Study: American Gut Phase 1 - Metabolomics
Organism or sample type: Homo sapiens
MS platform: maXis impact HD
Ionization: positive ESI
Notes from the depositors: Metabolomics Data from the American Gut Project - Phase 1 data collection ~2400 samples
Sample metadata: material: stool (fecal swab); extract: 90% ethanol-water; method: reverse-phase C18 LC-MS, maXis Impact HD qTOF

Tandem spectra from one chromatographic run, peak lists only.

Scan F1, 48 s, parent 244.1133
Peak,m/z,int
1,95.0827,56
2,115.0447,74
3,129.1375,79
4,130.0876,62
5,155.0649,100
6,160.0419,74
7,162.0283,95
8,162.0564,87
9,169.0952,79
10,170.0162,56
11,170.9113,59
12,172.1022,79
13,179.1805,51
14,181.0802,54
15,184.9515,56
16,199.0414,92
17,204.0652,79
18,213.9369,54
19,215.1472,72
20,232.1424,67
21,236.9351,85
22,240.9995,64

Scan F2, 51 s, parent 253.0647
Peak,m/z,int
1,93.0214,6
2,95.0856,3
3,104.1090,7
4,112.0301,14
5,118.9769,5
6,121.0352,16
7,130.0884,10
8,131.0046,4
9,136.0734,4
10,161.0168,5
11,166.0925,4
12,182.9529,4
13,185.0806,3
14,190.0838,4
15,198.9023,5
16,205.0386,3
17,207.0021,3
18,218.9929,5
19,222.1037,4
20,234.0225,6
21,246.9892,6
22,253.0656,100

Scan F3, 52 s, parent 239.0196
Peak,m/z,int
1,93.0868,8
2,108.9576,9
3,115.9529,20
4,116.9592,12
5,124.0908,8
6,129.9704,10
7,145.0410,11
8,145.9655,15
9,146.0432,10
10,157.0187,11
11,157.0481,9
12,163.9759,13
13,164.9818,36
14,165.9912,41
15,177.9920,100
16,181.9833,24
17,189.9910,13
18,190.9985,9
19,206.9933,8
20,208.0012,22
21,211.1464,13
22,223.0651,8

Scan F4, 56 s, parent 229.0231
Peak,m/z,int
1,87.0424,8
2,114.9706,8
3,135.0295,14
4,137.0192,15
5,152.9864,11
6,154.9595,9
7,154.9808,12
8,159.0725,9
9,162.0418,8
10,164.9760,7
11,168.9989,11
12,172.9500,9
13,173.0367,8
14,174.9596,16
15,180.9911,10
16,186.9531,10
17,187.9955,17
18,194.0415,8
19,199.0026,10
20,209.0577,100
21,224.9449,11
22,229.0207,38

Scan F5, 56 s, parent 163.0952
Peak,m/z,int
1,105.0196,6
2,113.0353,10
3,116.0216,7
4,117.0388,11
5,118.0514,6
6,120.0136,15
7,126.0429,100
8,135.0491,42
9,151.0220,5

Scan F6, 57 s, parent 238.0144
Peak,m/z,int
1,89.0554,8
2,129.9729,17
3,135.0809,7
4,144.9608,7
5,145.9639,9
6,149.9585,16
7,150.9591,11
8,159.9720,8
9,163.9806,14
10,164.9580,8
11,164.9857,63
12,165.9805,10
13,167.0166,9
14,175.9800,15
15,177.9917,100
16,178.9879,8
17,181.9923,14
18,191.0308,11
19,195.1343,16
20,201.0485,12
21,212.0613,10
22,219.0679,7

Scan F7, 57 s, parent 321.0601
Peak,m/z,int
1,137.0235,11
2,149.0111,14
3,154.9799,26
4,158.0185,12
5,158.0946,11
6,168.9950,10
7,172.9866,21
8,180.9963,36
9,190.9590,11
10,195.0229,9
11,199.0085,29
12,201.0208,12
13,207.9561,11
14,228.0212,12
15,228.9715,20
16,229.0183,91
17,230.0184,15
18,231.0206,12
19,232.0181,10
20,244.9982,19
21,246.9889,100
22,267.0478,10

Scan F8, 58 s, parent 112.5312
Peak,m/z,int
1,75.0110,8
2,75.0456,2
3,77.0080,2
4,84.0163,31
5,90.0163,13
6,93.0207,100
7,97.0245,7
8,99.0207,51
9,102.0256,6
10,103.0245,4
11,106.0290,9

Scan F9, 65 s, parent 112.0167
Peak,m/z,int
1,75.0107,3
2,83.9939,2
3,84.0163,25
4,90.0165,9
5,93.0206,100
6,94.0226,4
7,99.0201,40
8,100.0236,2
9,102.0254,4
10,106.0283,5

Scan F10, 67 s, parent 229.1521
Peak,m/z,int
1,117.0122,17
2,118.9429,11
3,123.0228,12
4,131.9509,11
5,135.0258,11
6,137.0163,22
7,142.0707,11
8,142.9827,26
9,149.0140,12
10,153.0286,18
11,154.9794,24
12,155.0274,14
13,155.9808,15
14,156.9739,13
15,165.0777,18
16,172.9955,15
17,187.9756,11
18,188.0863,13
19,188.9996,17
20,199.0097,13
21,209.0571,100
22,210.0630,12

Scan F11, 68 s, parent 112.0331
Peak,m/z,int
1,75.0096,16
2,80.0133,3
3,84.0158,33
4,90.0151,3
5,90.9467,2
6,93.0206,100
7,94.0216,4
8,99.0207,51
9,102.0262,6
10,106.0288,6
11,108.0241,4

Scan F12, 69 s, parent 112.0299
Peak,m/z,int
1,75.0106,7
2,81.0102,2
3,82.9801,3
4,84.0154,20
5,90.0159,14
6,93.0205,90
7,99.0197,47
8,102.0255,4
9,103.0235,4
10,106.0281,3
11,112.0281,100

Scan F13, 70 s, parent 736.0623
Peak,m/z,int
1,115.0354,8
2,149.0159,4
3,263.2564,2
4,622.0302,6
5,644.0087,100
6,645.0086,15

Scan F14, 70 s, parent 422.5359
Peak,m/z,int
1,112.0295,11
2,131.0010,95
3,149.0133,100
4,167.0214,32
5,181.0439,10
6,197.9948,11
7,223.0439,16
8,224.9212,12
9,246.9224,16
10,249.9671,11
11,250.9388,12
12,270.9198,13
13,297.9199,13
14,303.0605,12
15,308.9870,14
16,313.0718,19
17,323.9870,12
18,347.9539,12
19,376.7206,15
20,377.0151,82
21,385.9691,11
22,386.0224,11

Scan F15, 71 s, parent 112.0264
Peak,m/z,int
1,75.0094,5
2,84.0151,23
3,90.0153,11
4,93.0201,100
5,97.0237,4
6,99.0199,47
7,102.0259,3
8,103.0259,4
9,108.0242,2
10,112.0281,94

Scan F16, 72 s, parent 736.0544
Peak,m/z,int
1,115.0370,21
2,115.9899,3
3,131.0010,6
4,272.9348,2
5,342.3613,3
6,415.0448,3
7,509.4604,3
8,558.5731,3
9,561.0291,3
10,561.9548,3
11,562.0182,2
12,564.8094,3
13,573.2382,3
14,582.0130,3
15,622.0231,7
16,623.0404,3
17,629.1636,3
18,643.9257,6
19,644.0115,100
20,645.0118,26
21,646.0090,4
22,657.0778,3

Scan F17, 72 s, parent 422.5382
Peak,m/z,int
1,112.9922,18
2,131.0008,100
3,149.0130,70
4,152.0075,11
5,167.0204,22
6,208.0636,14
7,212.9207,22
8,245.9323,12
9,248.9178,10
10,263.0462,11
11,266.9026,10
12,268.9142,10
13,283.1683,10
14,318.9989,16
15,327.0333,10
16,329.1107,10
17,338.0181,11
18,347.0563,11
19,376.4373,10
20,377.0125,88
21,381.8094,13
22,385.4686,11

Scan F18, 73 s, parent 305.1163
Peak,m/z,int
1,125.0196,38
2,126.0928,24
3,155.0895,25
4,162.0502,22
5,183.0184,20
6,193.1578,22
7,200.1713,35
8,201.1231,23
9,210.1343,38
10,215.0576,20
11,228.1808,31
12,229.0394,34
13,231.0850,100
14,249.0214,26
15,249.0595,64
16,258.0358,31
17,259.0630,23
18,285.1362,42
19,286.0997,41

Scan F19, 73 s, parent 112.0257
Peak,m/z,int
1,75.0108,9
2,81.0085,2
3,82.9786,2
4,84.0152,16
5,90.0150,13
6,93.0204,93
7,94.0180,3
8,99.0206,35
9,102.0276,6
10,103.0232,3
11,106.0285,8
12,112.0280,100

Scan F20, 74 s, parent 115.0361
Peak,m/z,int
1,84.0178,10
2,86.0136,10
3,90.9475,16
4,101.0161,7
5,115.0350,100

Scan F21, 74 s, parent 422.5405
Peak,m/z,int
1,131.0016,88
2,149.0144,100
3,165.9414,14
4,167.0222,29
5,210.9189,19
6,223.0493,15
7,227.1988,16
8,246.9174,26
9,247.9299,22
10,248.9257,18
11,270.9713,14
12,288.0429,17
13,289.9356,16
14,316.9298,19
15,328.9976,14
16,332.0226,14
17,332.9434,19
18,349.1784,14
19,351.9585,24
20,376.7189,17
21,377.0158,85
22,386.1315,18

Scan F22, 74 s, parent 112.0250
Peak,m/z,int
1,75.0122,6
2,75.0447,4
3,84.0160,27
4,90.0159,14
5,93.0205,93
6,94.0209,3
7,99.0207,48
8,102.0240,4
9,103.0245,6
10,106.0293,7
11,112.0281,100

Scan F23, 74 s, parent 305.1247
Peak,m/z,int
1,81.0669,5
2,85.1001,4
3,113.0578,5
4,127.0537,11
5,132.1026,7
6,140.0697,9
7,159.0766,5
8,177.1002,5
9,209.0609,4
10,210.0893,5
11,214.0904,5
12,215.0555,5
13,227.2037,10
14,231.0842,9
15,247.0428,6
16,249.0244,7
17,258.0914,8
18,258.1257,7
19,260.0515,5
20,277.0344,7
21,288.0827,5
22,305.1219,100

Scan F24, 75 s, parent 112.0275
Peak,m/z,int
1,75.0092,5
2,81.0127,2
3,82.9789,2
4,84.0160,19
5,90.0144,8
6,93.0203,100
7,97.0242,4
8,99.0201,48
9,102.0247,4
10,103.0221,3
11,106.0278,7
12,108.0268,3
13,112.0284,100

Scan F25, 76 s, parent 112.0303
Peak,m/z,int
1,75.0092,6
2,75.0445,2
3,84.0152,21
4,90.0154,9
5,93.0202,100
6,94.0173,2
7,99.0201,37
8,102.0256,8
9,103.0230,3
10,106.0290,3
11,112.0279,78

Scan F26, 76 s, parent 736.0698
Peak,m/z,int
1,115.0366,4
2,396.7924,2
3,540.0004,4
4,622.0205,4
5,643.0590,2
6,644.0106,100
7,645.0104,13
8,646.0251,3

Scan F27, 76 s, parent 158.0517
Peak,m/z,int
1,84.0164,3
2,90.0146,5
3,93.0208,13
4,99.0195,9
5,102.0247,2
6,112.0283,100
7,121.0328,49

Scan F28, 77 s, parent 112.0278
Peak,m/z,int
1,75.0100,7
2,81.0110,2
3,82.9838,2
4,84.0156,16
5,90.0151,9
6,93.0209,82
7,99.0201,48
8,100.9910,2
9,102.0258,4
10,103.0237,5
11,106.0283,8
12,112.0280,100

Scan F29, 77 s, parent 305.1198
Peak,m/z,int
1,135.9950,7
2,149.0105,7
3,187.1416,6
4,199.1546,9
5,199.9791,12
6,209.0577,22
7,231.0022,14
8,231.0423,9
9,231.0800,15
10,249.0577,11
11,261.0712,7
12,266.1021,6
13,302.1545,5
14,305.1183,100

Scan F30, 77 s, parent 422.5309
Peak,m/z,int
1,125.9896,16
2,129.1049,16
3,131.0023,56
4,149.0131,76
5,167.0201,48
6,190.0525,21
7,245.9337,28
8,246.9191,26
9,247.9337,52
10,256.0583,19
11,261.9424,16
12,270.9507,36
13,287.9506,16
14,301.0327,16
15,311.9369,17
16,329.9655,40
17,330.0354,20
18,376.6634,16
19,377.0132,100
20,386.0266,33
21,397.0085,17
22,413.9748,18

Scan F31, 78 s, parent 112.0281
Peak,m/z,int
1,75.0102,18
2,75.0452,2
3,78.9809,2
4,81.0118,2
5,82.9870,2
6,84.0147,35
7,90.0164,3
8,93.0204,78
9,94.0254,4
10,98.8992,2
11,98.9774,2
12,99.0201,43
13,100.0190,3
14,100.9884,2
15,102.0252,8
16,103.0211,2
17,105.0303,2
18,106.0274,7
19,108.0287,2
20,112.0283,100

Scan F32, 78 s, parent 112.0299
Peak,m/z,int
1,75.0115,4
2,81.0098,4
3,82.9794,3
4,84.0159,18
5,90.0151,9
6,93.0204,76
7,97.0243,3
8,99.0207,42
9,102.0233,3
10,103.0227,3
11,106.0281,2
12,112.0281,100

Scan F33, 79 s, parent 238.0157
Peak,m/z,int
1,100.9330,19
2,116.9618,14
3,128.9635,12
4,129.0588,14
5,131.0025,15
6,137.0580,19
7,145.9655,13
8,148.1061,25
9,149.9559,15
10,151.9738,16
11,152.9747,34
12,164.9829,47
13,165.9906,13
14,166.9921,13
15,177.9920,100
16,178.9930,14
17,179.9654,17
18,197.9846,17
19,207.0005,24
20,208.0042,27
21,222.9479,14
22,230.9355,17

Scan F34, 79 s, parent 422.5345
Peak,m/z,int
1,82.9815,15
2,98.9767,21
3,131.0018,100
4,149.0125,74
5,164.9786,10
6,165.0066,10
7,167.0209,37
8,173.0384,11
9,196.9758,11
10,250.9161,13
11,269.9320,14
12,289.9984,10
13,299.0487,10
14,311.9477,15
15,327.9568,12
16,349.1000,11
17,376.6890,11
18,377.0153,74
19,378.8478,16
20,386.0218,50
21,400.7211,12
22,413.9772,14

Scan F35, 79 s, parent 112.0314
Peak,m/z,int
1,75.0098,7
2,82.9808,4
3,84.0157,27
4,90.0150,8
5,93.0210,84
6,99.0202,46
7,100.0216,2
8,100.9893,2
9,102.0242,4
10,103.0249,3
11,112.0284,100

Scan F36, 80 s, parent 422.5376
Peak,m/z,int
1,113.9919,8
2,131.0000,33
3,149.0113,69
4,167.0204,14
5,185.9474,14
6,187.0685,9
7,210.9180,8
8,252.9397,9
9,254.9899,10
10,259.9128,10
11,265.9380,10
12,290.9227,13
13,313.6858,10
14,329.0258,11
15,331.9445,8
16,332.9386,9
17,376.6825,13
18,377.0166,100
19,386.0189,15
20,391.9661,8
21,397.0282,25
22,401.9604,8

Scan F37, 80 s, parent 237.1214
Peak,m/z,int
1,115.9568,9
2,131.9522,7
3,135.0689,7
4,139.9670,6
5,145.9622,12
6,149.9627,7
7,162.9877,8
8,163.9708,7
9,164.9829,20
10,165.9912,11
11,167.0207,7
12,175.1208,11
13,175.9902,12
14,176.1288,7
15,177.9914,100
16,181.9940,8
17,189.1083,6
18,192.1017,9
19,195.0138,6
20,198.9701,6
21,207.9996,22
22,237.1185,7

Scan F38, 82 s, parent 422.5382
Peak,m/z,int
1,112.9992,12
2,129.0731,12
3,130.9803,10
4,131.0012,44
5,149.0114,100
6,167.0269,20
7,196.9821,14
8,225.9243,12
9,239.1292,12
10,242.9308,13
11,245.9405,22
12,259.2081,10
13,267.9426,10
14,277.0056,11
15,291.9366,10
16,313.9397,10
17,373.9653,22
18,376.1860,11
19,376.6552,12
20,377.0205,96
21,393.9690,16
22,397.0219,13

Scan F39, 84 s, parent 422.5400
Peak,m/z,int
1,125.0798,24
2,130.0510,20
3,131.0014,100
4,149.0127,54
5,149.9598,23
6,210.9210,19
7,229.9216,19
8,243.9360,29
9,248.9264,24
10,259.1454,33
11,272.9902,18
12,287.9460,21
13,322.6670,18
14,322.9453,20
15,353.1129,20
16,372.9604,20
17,376.3018,20
18,376.7111,29
19,377.0153,58
20,386.0149,27
21,393.9791,33
22,415.9828,19

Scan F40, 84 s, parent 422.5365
Peak,m/z,int
1,116.9828,20
2,131.0000,41
3,133.0325,19
4,149.0120,54
5,152.0829,13
6,182.9340,15
7,247.9406,17
8,263.9467,12
9,267.9369,18
10,282.9489,12
11,289.9181,15
12,298.9877,12
13,320.0775,14
14,328.0628,12
15,328.8739,13
16,330.0766,14
17,338.9343,14
18,350.3767,16
19,352.9529,19
20,377.0157,100
21,382.1399,13
22,397.0247,25

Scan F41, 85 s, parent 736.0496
Peak,m/z,int
1,115.0364,12
2,167.0224,4
3,386.0322,3
4,413.9863,2
5,622.0272,12
6,623.0505,2
7,640.9968,3
8,644.0112,100
9,645.0063,10
10,646.0098,4
11,650.5179,2

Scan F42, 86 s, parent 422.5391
Peak,m/z,int
1,130.9994,69
2,149.0119,64
3,166.0663,13
4,167.0228,45
5,185.0375,13
6,199.1707,20
7,218.9247,17
8,223.0514,26
9,243.9334,13
10,249.9896,13
11,272.9324,13
12,281.0556,15
13,331.9483,21
14,334.9258,13
15,343.9578,17
16,352.0217,20
17,369.1457,16
18,376.6518,12
19,377.0228,100
20,386.0263,38
21,387.0667,15
22,393.9748,32

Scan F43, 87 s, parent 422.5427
Peak,m/z,int
1,112.9888,15
2,119.0006,38
3,131.0011,83
4,149.0126,94
5,150.0169,22
6,247.9277,22
7,264.9276,22
8,270.9203,13
9,302.9889,16
10,303.9579,15
11,338.0400,14
12,353.9555,28
13,359.1172,13
14,375.0755,14
15,376.7434,34
16,377.0213,100
17,378.0090,17
18,386.0197,36
19,393.9741,13
20,397.0306,49
21,405.1811,14
22,407.0104,13

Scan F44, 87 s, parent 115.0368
Peak,m/z,int
1,74.9518,7
2,84.0158,9
3,90.9481,11
4,95.0149,10
5,101.0107,7
6,103.0237,6
7,115.0360,100

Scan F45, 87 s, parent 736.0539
Peak,m/z,int
1,115.0363,12
2,130.9987,2
3,621.9747,3
4,622.0289,4
5,638.5254,2
6,643.0421,2
7,644.0106,100
8,645.0131,18

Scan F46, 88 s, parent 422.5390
Peak,m/z,int
1,100.9904,9
2,131.0012,35
3,149.0110,39
4,165.9409,8
5,167.0234,15
6,217.0794,9
7,223.0500,11
8,225.9286,13
9,243.9342,12
10,248.9799,12
11,256.9318,9
12,267.9384,8
13,315.2545,12
14,329.9612,16
15,369.9352,11
16,375.9290,8
17,376.0805,11
18,376.7561,9
19,377.0142,100
20,386.0225,14
21,397.0280,24
22,406.0322,10

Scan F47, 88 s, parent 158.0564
Peak,m/z,int
1,84.0158,4
2,90.0163,3
3,93.0202,12
4,99.0209,5
5,112.0277,100
6,121.0337,39

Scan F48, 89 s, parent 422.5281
Peak,m/z,int
1,131.0012,25
2,149.0119,59
3,167.0221,18
4,169.0167,7
5,185.9492,7
6,212.9153,9
7,217.9535,7
8,245.9315,9
9,248.9203,10
10,270.9216,7
11,270.9387,9
12,274.9448,10
13,287.9544,9
14,308.0147,7
15,311.9505,11
16,332.9111,8
17,375.9882,9
18,377.0183,100
19,386.0219,41
20,397.0317,20
21,397.9693,7
22,420.1692,9

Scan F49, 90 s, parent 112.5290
Peak,m/z,int
1,75.0098,9
2,81.0104,3
3,84.0148,20
4,90.0152,13
5,93.0203,100
6,98.9772,2
7,99.0206,51
8,102.0259,5
9,103.0227,5
10,106.0285,10
11,108.0258,2

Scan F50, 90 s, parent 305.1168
Peak,m/z,int
1,79.0518,6
2,117.0736,5
3,170.0441,4
4,177.0067,8
5,191.0528,5
6,204.0858,4
7,207.0667,6
8,208.9857,8
9,209.0559,35
10,214.0116,5
11,229.0048,7
12,230.9558,5
13,232.0113,7
14,246.9610,7
15,247.9849,4
16,271.0825,6
17,278.9491,6
18,287.0707,4
19,303.1241,5
20,303.1959,10
21,303.2228,5
22,305.1177,100

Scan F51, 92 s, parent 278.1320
Peak,m/z,int
1,103.0593,17
2,122.9080,14
3,136.0760,53
4,137.1308,18
5,164.9813,16
6,165.9904,18
7,184.9489,77
8,196.0901,13
9,201.1107,18
10,204.0728,19
11,223.0440,27
12,231.0317,21
13,234.9958,18
14,236.1486,18
15,241.0098,13
16,248.8487,15
17,259.1111,100
18,261.0930,18
19,266.1282,12
20,276.1235,18

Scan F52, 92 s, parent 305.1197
Peak,m/z,int
1,88.0385,6
2,113.0604,8
3,115.0365,5
4,135.0145,8
5,136.0612,6
6,149.1380,8
7,169.0186,6
8,171.1413,6
9,184.9861,8
10,186.9880,5
11,205.9938,5
12,213.0822,6
13,218.1154,5
14,231.0896,5
15,247.0588,5
16,250.8834,10
17,256.9551,8
18,266.2620,5
19,267.9442,5
20,281.9000,5
21,303.0954,9
22,305.1201,100

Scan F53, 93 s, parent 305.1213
Peak,m/z,int
1,110.0233,4
2,123.0475,3
3,140.0551,4
4,141.9175,3
5,175.1047,3
6,207.9700,2
7,209.0551,5
8,211.9969,4
9,215.0309,5
10,227.2030,3
11,230.9330,3
12,231.0835,9
13,232.0507,3
14,257.0293,3
15,257.9902,5
16,274.0707,4
17,275.0316,3
18,280.8582,5
19,295.9270,5
20,303.1532,5
21,305.1207,100

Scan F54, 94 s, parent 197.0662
Peak,m/z,int
1,81.0714,11
2,89.0593,11
3,91.0654,12
4,105.0551,8
5,109.0644,10
6,123.0798,7
7,126.0591,8
8,134.0935,6
9,135.0214,8
10,135.9493,7
11,140.0431,12
12,141.0465,12
13,149.0136,9
14,158.9740,7
15,164.9866,6
16,170.0620,8
17,178.1110,6
18,197.0648,100

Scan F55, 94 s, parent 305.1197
Peak,m/z,int
1,98.1033,12
2,132.0112,8
3,135.0209,8
4,145.9646,8
5,146.0238,8
6,163.1125,9
7,173.1030,9
8,204.0275,9
9,209.0662,36
10,213.0000,16
11,214.0506,8
12,219.9518,8
13,222.0703,13
14,229.0735,13
15,230.0764,11
16,231.0799,25
17,257.0547,11
18,264.9908,10
19,269.1877,10
20,286.1078,8
21,291.9230,12
22,305.1201,100

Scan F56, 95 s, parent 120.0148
Peak,m/z,int
1,84.0192,15
2,89.0003,14
3,93.0222,16
4,98.0018,14
5,99.0197,16
6,101.0096,15
7,102.9455,8
8,106.9793,14
9,107.0073,48
10,111.0080,50
11,112.0307,36
12,112.9650,10
13,116.9634,21
14,120.0134,100

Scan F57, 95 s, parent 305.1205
Peak,m/z,int
1,112.9955,6
2,118.0640,5
3,131.0786,6
4,135.0273,5
5,173.0345,8
6,174.0412,4
7,194.0621,6
8,209.0638,9
9,212.0090,6
10,212.9977,7
11,215.0008,8
12,223.0172,4
13,227.1979,5
14,231.0095,6
15,231.0839,21
16,248.0773,5
17,257.9182,4
18,259.9425,4
19,285.0606,5
20,302.2078,7
21,303.1979,9
22,305.1194,100

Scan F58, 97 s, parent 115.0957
Peak,m/z,int
1,86.0104,13
2,95.0209,16
3,97.9716,13
4,111.9829,13
5,115.0942,100

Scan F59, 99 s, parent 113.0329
Peak,m/z,int
1,75.0099,9
2,81.0101,5
3,84.0153,21
4,85.0145,2
5,90.0142,10
6,93.0206,100
7,95.0150,5
8,99.0204,50
9,102.0264,6
10,103.0238,4
11,106.0270,2

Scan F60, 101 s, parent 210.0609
Peak,m/z,int
1,105.0141,32
2,109.0432,29
3,112.0293,34
4,113.0253,30
5,118.0477,32
6,120.0159,41
7,121.0273,52
8,123.0224,52
9,135.0208,30
10,135.0798,21
11,138.1308,31
12,149.0358,45
13,153.0324,31
14,161.0360,85
15,163.0168,100
16,177.0367,32
17,179.0398,34
18,181.2100,40
19,182.0869,29
20,191.0494,57
21,197.0633,58
22,198.0703,29
